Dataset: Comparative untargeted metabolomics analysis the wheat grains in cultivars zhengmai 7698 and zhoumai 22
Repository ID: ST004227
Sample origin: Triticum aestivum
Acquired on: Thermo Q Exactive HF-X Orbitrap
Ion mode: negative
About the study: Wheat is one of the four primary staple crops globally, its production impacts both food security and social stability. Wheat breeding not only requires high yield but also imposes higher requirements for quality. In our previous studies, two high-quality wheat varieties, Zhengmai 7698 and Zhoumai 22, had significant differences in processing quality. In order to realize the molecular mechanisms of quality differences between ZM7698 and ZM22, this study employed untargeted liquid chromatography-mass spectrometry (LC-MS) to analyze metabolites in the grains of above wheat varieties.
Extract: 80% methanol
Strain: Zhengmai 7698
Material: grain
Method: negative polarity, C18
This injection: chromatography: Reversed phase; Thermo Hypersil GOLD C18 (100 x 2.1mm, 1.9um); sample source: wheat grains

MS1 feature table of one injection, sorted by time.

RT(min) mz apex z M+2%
6.38 354.983 2.2e6 - -
6.38 579.029 2.2e6 - -
6.38 456.992 2.2e6 - -
6.38 499.003 2.1e6 - -
6.38 398.989 2.1e6 - -
6.38 491.015 2.1e6 - -
6.38 475.002 2.0e6 - -
6.38 400.986 2.0e6 - -
6.38 443.034 2.0e6 - -
6.38 597.019 1.9e6 - -
6.38 289.181 1.9e6 - -
6.38 473.025 1.9e6 - -
6.38 444.993 1.9e6 - -
6.38 171.102 1.9e6 - -
6.38 487.002 1.8e6 - -
6.38 531.009 1.8e6 - -
6.38 507.008 1.8e6 - -
6.38 611.036 1.8e6 - -
6.38 334.978 1.8e6 - -
6.38 454.995 1.8e6 - -
6.38 476.999 1.8e6 - -
6.38 512.999 1.7e6 - -
6.38 423.287 1.7e6 - -
6.38 209.118 1.7e6 - -
6.38 455.033 1.7e6 - -
6.38 511.003 1.7e6 - -
6.38 480.992 1.6e6 - -
6.38 585.018 1.4e6 - -
6.38 439.039 1.3e6 - -
6.38 535.002 1.3e6 - -
6.38 390.983 1.2e6 - -
6.38 378.983 1.2e6 - -
6.39 487.021 4.8e6 - -
6.39 417.017 4.0e6 - -
6.39 397.011 3.8e6 - -
6.39 449.006 3.4e6 - -
6.39 324.218 3.1e6 - -
6.39 427.002 3.0e6 - -
6.39 551.034 2.8e6 - -
6.39 533.006 2.8e6 - -
6.39 432.992 2.7e6 - -
6.39 495.008 2.6e6 - -
6.39 457.011 2.6e6 - -
6.39 493.012 2.6e6 - -
6.39 499.021 2.5e6 - -
6.39 513.019 2.5e6 - -
6.39 459.027 2.4e6 - -
6.39 363.218 2.3e6 - -
6.39 527.015 2.3e6 - -
6.39 235.134 2.3e6 - -
6.39 285.207 2.2e6 - -
6.39 525.019 2.0e6 - -
6.39 521.005 1.9e6 - -
6.39 463.040 1.9e6 - -
6.39 541.032 1.7e6 - -
6.39 446.990 1.7e6 - -
6.39 543.009 1.6e6 - -
6.39 501.018 1.6e6 - -
6.39 549.037 1.6e6 - -
6.39 563.014 1.5e6 - -
6.39 505.031 1.5e6 - -
6.39 402.983 1.5e6 - -
6.39 495.046 1.4e6 - -
6.39 541.011 1.4e6 - -
6.39 453.036 1.3e6 - -
6.40 440.999 3.9e6 - -
6.40 375.007 3.7e6 - -
6.40 409.012 3.2e6 - -
6.40 481.030 2.5e6 - -
6.40 437.005 2.5e6 - -
6.40 483.045 2.4e6 - -
6.40 545.025 2.3e6 - -
6.40 509.024 2.3e6 - -
6.40 511.040 2.2e6 - -
6.40 489.018 2.1e6 - -
6.40 555.008 2.0e6 - -
6.40 577.032 1.9e6 - -
6.40 513.037 1.8e6 - -
6.40 412.986 1.8e6 - -
6.40 320.979 1.7e6 - -
6.40 529.011 1.6e6 - -
6.40 448.986 1.5e6 - -
6.40 521.024 1.5e6 - -
6.40 539.015 1.5e6 - -
6.40 427.234 1.3e6 - -
6.41 471.008 3.8e6 - -
6.41 427.021 3.1e6 - -
6.41 537.018 3.0e6 - -
6.41 463.002 2.9e6 - -
6.41 547.022 2.9e6 - -
6.41 543.318 2.9e6 - -
6.41 425.005 2.9e6 - -
6.41 452.999 2.8e6 - -
6.41 311.259 2.8e6 - -
6.41 488.999 2.3e6 - -
6.41 561.038 2.3e6 - -
6.41 451.021 2.3e6 - -
6.41 535.022 2.1e6 - -
6.41 497.005 2.0e6 - -
6.41 364.986 2.0e6 - -
6.41 543.047 1.9e6 - -
6.41 356.980 1.8e6 - -
6.41 509.005 1.7e6 - -
6.41 531.028 1.7e6 - -
6.41 575.015 1.7e6 - -
6.41 422.989 1.6e6 - -
6.41 553.012 1.6e6 - -
6.41 383.032 1.5e6 - -
6.41 587.014 1.5e6 - -
6.41 593.046 1.4e6 - -
6.41 493.050 1.3e6 - -
6.41 577.011 1.3e6 - -
6.41 491.225 1.2e6 - -
6.42 341.062 6.4e6 - -
6.42 251.092 5.6e6 - -
6.42 423.237 5.2e6 1 -
6.42 179.107 4.0e6 - -
6.42 273.075 2.6e6 - -
6.42 409.049 2.4e6 - -
6.42 468.993 2.3e6 - -
6.42 517.011 2.0e6 - -
6.42 410.989 2.0e6 - -
6.42 490.996 2.0e6 - -
6.42 511.021 1.9e6 - -
6.42 559.022 1.9e6 - -
6.42 392.980 1.6e6 - -
6.42 291.197 1.1e6 - -
6.43 477.038 2.5e6 - -
6.43 421.030 1.9e6 - -
6.43 388.986 1.9e6 - -
6.43 549.018 1.8e6 - -
6.43 565.051 1.8e6 - -
6.43 389.291 1.7e6 - -
6.43 366.984 1.5e6 - -
6.44 355.211 4.0e6 - -
6.44 296.978 3.7e6 - -
6.44 469.011 2.3e6 - -
6.44 567.028 1.5e6 - -
6.44 543.028 1.4e6 - -
6.45 487.328 2.8e6 - -
6.45 595.020 1.1e6 - -
6.46 195.139 5.1e6 - -
6.46 567.316 1.8e6 - -
6.46 308.979 1.2e6 - -
6.47 485.312 7.0e6 1 -
6.47 229.144 3.1e6 - -
6.47 394.995 3.1e6 - -
6.47 223.134 2.5e6 - -
6.47 329.098 2.4e6 - -
6.47 401.023 2.3e6 - -
6.47 251.127 1.9e6 - -
6.47 424.986 1.8e6 - -
6.48 249.077 2.6e6 - -
6.48 553.301 2.1e6 - -
6.48 589.324 2.0e6 - -
6.48 601.032 1.6e6 - -
6.48 205.087 1.5e6 - -
6.48 297.047 1.4e6 - -
6.49 415.002 3.9e6 - -
6.49 507.261 2.9e6 - -
6.49 547.350 2.5e6 - -
6.49 565.012 2.2e6 - -
6.49 298.977 2.0e6 - -
6.49 236.979 1.5e6 - -
6.49 547.059 1.2e6 - -
6.49 563.036 1.2e6 - -
6.49 599.036 1.0e6 - -
6.49 401.042 1.0e6 - -
6.50 355.001 4.5e6 - -
6.50 177.091 3.7e6 - -
6.51 441.018 2.4e6 - -
6.51 464.999 2.1e6 - -
6.51 502.995 1.3e6 - -
6.51 224.027 1.2e6 - -
6.51 591.029 1.2e6 - -
6.51 439.038 1.1e6 - -
6.51 482.989 1.1e6 - -
6.52 373.260 7.0e6 1 22
6.52 239.060 5.5e6 - -
6.52 441.247 1.4e6 - -
6.52 575.014 1.1e6 - -
6.53 359.281 1.5e6 - -
6.53 130.991 1.1e6 - -
6.53 561.018 1.1e6 - -
6.54 349.200 1.3e6 - -
6.54 633.039 1.3e6 - -
6.54 615.049 1.2e6 - -
6.54 503.033 1.1e6 - -
6.55 571.311 1.2e6 - -
6.56 311.187 6.4e6 1 -
6.56 503.323 6.1e6 1 -
6.56 333.169 3.2e6 - -
6.56 423.287 1.8e6 - -
6.56 447.198 1.6e6 - -
6.56 173.118 1.5e6 - -
6.56 267.197 1.2e6 - -
6.56 515.185 1.1e6 - -
6.57 359.271 5.0e6 1 -
6.57 380.214 1.8e6 - -
6.57 401.041 1.0e6 - -
